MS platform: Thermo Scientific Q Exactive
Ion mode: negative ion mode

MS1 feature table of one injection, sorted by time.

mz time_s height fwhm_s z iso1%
158.124 237 2.0e5 5 - -
225.186 237 1.4e5 22 - -
134.025 237 1.2e5 33 - -
205.160 237 9.2e4 26 - -
328.109 237 5.7e4 9 - -
87.003 237 3.7e4 15 - -
98.949 237 3.2e5 16 - -
213.186 237 2.8e5 13 1 16
298.943 237 2.7e5 15 - -
81.046 237 1.4e5 29 - -
107.050 237 1.0e5 18 - -
100.946 237 1.0e5 17 - -
276.932 237 7.7e4 41 - -
331.919 237 5.6e4 10 - -
313.165 237 5.2e4 13 - -
185.028 237 4.0e4 13 - -
249.150 237 3.9e4 18 - -
162.056 238 2.8e5 11 1 10
312.172 238 2.0e5 14 - -
145.087 238 1.3e5 15 - -
105.979 238 1.0e5 18 - -
309.174 238 9.9e4 16 1 16
367.358 238 9.2e4 19 1 32
181.992 238 7.2e4 15 - -
391.289 238 7.0e4 18 - -
141.046 238 6.9e4 14 - -
341.270 238 5.5e4 11 - -
381.374 238 5.5e4 13 - -
337.311 238 5.4e4 13 - -
145.050 238 4.7e4 38 - -
313.239 238 4.3e4 15 - -
327.180 238 4.3e4 11 - -
337.206 238 4.3e4 14 - -
321.211 238 4.0e4 11 - -
346.260 238 4.0e4 18 - -
131.037 238 3.9e4 6 - -
163.113 238 3.8e4 22 - -
293.179 239 1.6e5 12 - -
421.227 239 1.6e5 14 1 20
187.097 239 1.3e5 16 - -
213.015 239 7.4e4 31 - -
249.088 239 5.2e4 7 - -
133.992 239 4.8e4 7 - -
365.118 239 4.7e4 7 - -
395.389 239 4.2e4 18 - -
287.612 239 4.0e4 18 - -
401.088 239 3.9e4 6 - -
512.268 239 1.5e5 8 1 33
161.036 239 7.5e4 15 - -
147.012 239 5.3e4 16 - -
140.986 239 4.1e4 10 - -
214.108 240 2.8e5 7 - -
326.188 240 1.8e5 15 - -
110.976 240 1.2e5 10 - -
173.004 240 8.6e4 6 - -
353.201 240 6.6e4 16 - -
329.153 240 6.5e4 7 - -
243.054 240 4.9e4 4 - -
138.092 240 4.7e4 7 - -
123.045 240 4.6e4 20 - -
205.062 240 4.3e4 6 - -
213.964 240 4.3e4 10 - -
122.976 240 4.0e4 11 - -
297.244 240 4.1e5 10 1 17
132.082 240 2.4e5 7 1 11
203.083 240 2.1e5 7 - -
215.119 240 1.3e5 8 - -
167.035 240 8.9e4 13 - -
248.033 240 8.8e4 5 - -
241.039 240 7.2e4 4 - -
108.045 240 5.9e4 14 - -
162.002 240 5.7e4 6 - -
463.283 240 4.8e4 6 - -
393.278 241 2.5e5 8 1 20
185.155 241 2.3e5 9 - -
90.019 241 1.9e5 12 - -
365.247 241 1.8e5 8 1 15
327.077 241 1.7e5 10 - -
84.009 241 1.5e5 10 - -
295.228 241 1.4e5 7 - -
108.022 241 1.2e5 15 - -
191.979 241 1.1e5 6 - -
300.114 241 8.4e4 4 - -
248.080 241 8.3e4 10 - -
150.056 241 7.9e4 10 - -
279.163 241 7.2e4 23 - -
372.304 241 6.5e4 9 - -
124.984 241 6.3e4 5 - -
291.210 241 5.6e4 6 - -
319.241 241 5.3e4 5 - -
135.945 241 4.4e4 8 - -
293.212 241 4.3e4 3 - -
217.062 243 4.3e5 5 - -
173.072 243 2.9e5 6 - -
136.040 243 2.5e5 10 - -
97.965 243 1.5e5 9 - -
369.068 243 1.4e5 5 - -
201.103 243 1.3e5 4 - -
143.061 243 9.3e4 12 - -
144.035 243 6.7e4 21 - -
254.070 243 6.5e4 7 - -
255.197 243 5.2e4 7 - -
168.030 243 5.2e4 66 - -
117.983 243 5.0e4 14 - -
117.046 243 4.9e4 9 - -
237.044 243 4.7e4 4 - -
267.197 243 4.4e4 6 - -
158.028 243 4.4e4 5 - -
170.051 243 4.3e4 22 - -
325.166 243 3.9e4 6 - -
254.023 244 3.1e5 4 - -
162.020 244 2.8e5 7 - -
93.035 244 2.1e5 13 - -
229.044 244 1.6e5 6 - -
158.127 244 1.5e5 7 - -
200.093 244 1.4e5 6 - -
149.061 244 1.3e5 8 - -
131.038 244 1.3e5 6 - -
165.019 244 1.2e5 9 - -
299.259 244 1.1e5 7 - -
118.066 244 8.3e4 12 - -
189.067 244 4.6e4 13 - -
329.483 245 3.9e5 7 - -
219.078 245 3.5e5 7 - -
328.485 245 3.4e5 7 - -
195.089 245 3.3e5 4 - -
250.049 245 3.2e5 4 - -
123.949 245 3.2e5 7 - -
330.482 245 2.9e5 7 - -
313.095 245 2.8e5 6 - -
116.051 245 2.7e5 7 1 12
250.977 245 2.6e5 7 - -
462.990 245 2.6e5 7 1 33
356.983 245 2.5e5 7 - -
255.054 245 2.4e5 7 - -
355.985 245 2.1e5 7 - -
354.986 245 2.1e5 7 - -
196.062 245 2.0e5 4 - -
154.051 245 2.0e5 6 - -
106.923 245 1.9e5 7 - -
156.030 245 1.8e5 4 - -
108.920 245 1.8e5 7 - -
327.486 245 1.6e5 7 - -
124.040 245 1.6e5 7 - -
331.480 245 1.5e5 7 - -
271.228 245 1.5e5 6 - -
188.035 245 1.5e5 7 - -
409.093 245 1.5e5 6 - -
165.056 245 1.3e5 7 - -
305.977 245 1.2e5 7 - -
140.035 245 1.2e5 6 - -
233.003 245 1.1e5 6 - -
283.097 245 1.1e5 6 - -
409.986 245 1.1e5 7 - -
279.099 245 1.0e5 6 - -
127.943 245 1.0e5 7 - -
357.982 245 9.8e4 6 - -
144.111 245 9.6e4 31 - -
358.980 245 9.6e4 6 - -
91.967 245 9.0e4 7 - -
267.091 245 8.4e4 9 - -
181.073 245 7.9e4 6 - -
243.028 245 7.6e4 4 - -
213.150 245 7.4e4 9 - -
199.134 245 7.1e4 6 - -
209.046 245 7.1e4 7 - -
351.218 245 6.6e4 6 - -
185.118 245 6.6e4 10 - -
407.989 245 6.5e4 7 - -
311.223 245 6.4e4 7 - -
383.485 245 5.9e4 6 - -
110.917 245 5.6e4 7 - -
283.192 245 5.3e4 6 - -
122.025 245 5.0e4 54 - -
382.486 245 4.9e4 6 - -
285.207 245 4.6e4 8 - -
168.057 245 4.4e4 24 - -
264.088 245 4.4e4 10 - -
187.134 245 4.0e4 6 - -
138.056 245 4.0e4 17 - -
168.067 245 3.9e4 24 - -
239.129 245 3.8e4 15 - -
173.118 245 3.7e4 9 - -
248.980 247 4.1e5 7 - -
301.983 247 3.8e5 7 - -
303.980 247 3.0e5 7 - -
766.540 247 3.0e5 7 1 44
246.982 247 2.5e5 7 - -
165.078 247 2.2e5 7 - -
71.014 247 2.1e5 29 - -
247.120 247 1.8e5 6 - -
762.509 247 1.6e5 7 1 45
460.993 247 1.5e5 9 1 42
299.986 247 1.4e5 9 - -
738.509 247 1.2e5 7 1 41
137.083 247 1.0e5 10 - -
183.041 247 9.5e4 6 - -
299.092 247 8.8e4 6 - -
252.974 247 8.5e4 7 - -
515.993 247 7.6e4 7 - -
